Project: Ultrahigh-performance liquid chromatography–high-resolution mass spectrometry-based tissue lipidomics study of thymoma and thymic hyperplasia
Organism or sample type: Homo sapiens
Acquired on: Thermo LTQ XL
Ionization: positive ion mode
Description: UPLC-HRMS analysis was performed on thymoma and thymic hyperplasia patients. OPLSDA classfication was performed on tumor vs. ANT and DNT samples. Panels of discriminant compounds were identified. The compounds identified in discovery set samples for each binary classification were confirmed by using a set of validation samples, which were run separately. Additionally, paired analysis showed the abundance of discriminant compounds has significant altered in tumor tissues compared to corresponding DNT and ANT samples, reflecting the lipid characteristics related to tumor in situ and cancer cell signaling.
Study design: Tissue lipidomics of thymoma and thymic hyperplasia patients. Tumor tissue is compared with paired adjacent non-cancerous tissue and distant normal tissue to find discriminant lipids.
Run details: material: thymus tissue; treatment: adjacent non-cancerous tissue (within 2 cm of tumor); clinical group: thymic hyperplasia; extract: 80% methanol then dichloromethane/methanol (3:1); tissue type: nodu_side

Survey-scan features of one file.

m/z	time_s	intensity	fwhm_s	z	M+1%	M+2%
748.527	375	2.0e5	12	1	46	12
764.525	376	1.2e6	8	1	39	5
732.555	378	7.8e6	22	1	47	8
729.592	379	1.4e6	11	1	38	-
782.597	379	4.6e5	11	1	35	12
782.538	379	4.2e5	11	1	48	12
783.599	379	2.3e5	11	1	24	-
782.572	381	6.3e7	12	1	49	13
722.512	381	3.1e5	10	1	36	7
791.538	382	1.4e5	11	-	-	-
804.549	382	1.2e5	13	1	52	-
782.503	383	1.4e5	13	-	-	-
782.512	383	1.2e5	13	-	-	-
790.535	385	2.5e5	13	-	-	-
121.122	386	2.2e5	4	-	-	-
808.612	386	1.3e5	14	-	-	-
808.553	386	1.3e5	11	1	44	10
783.542	386	1.2e5	9	-	-	-
808.586	388	2.2e7	13	1	51	14
121.122	389	2.3e5	40	-	-	-
790.573	390	3.6e5	7	1	44	7
780.550	396	1.4e5	16	1	41	51
758.609	396	3.6e5	6	1	54	17
834.601	397	1.5e6	19	1	42	7
758.542	397	4.4e5	17	-	-	-
758.532	397	3.7e5	11	1	47	13
758.670	397	1.6e5	11	1	54	15
758.475	397	1.4e5	11	1	56	19
759.574	398	3.9e7	16	-	-	-
836.543	398	7.3e5	14	1	42	9
758.641	398	2.5e5	10	1	46	-
758.509	398	2.3e5	11	1	42	12
168.574	398	1.7e5	7	-	-	-
758.628	399	2.3e5	11	1	49	15
758.498	399	2.3e5	10	1	44	12
758.519	399	2.2e5	11	1	43	22
758.652	399	1.9e5	10	1	31	-
168.462	399	1.9e5	6	-	-	-
759.541	400	2.2e5	10	1	24	-
758.572	401	8.3e7	16	-	-	-
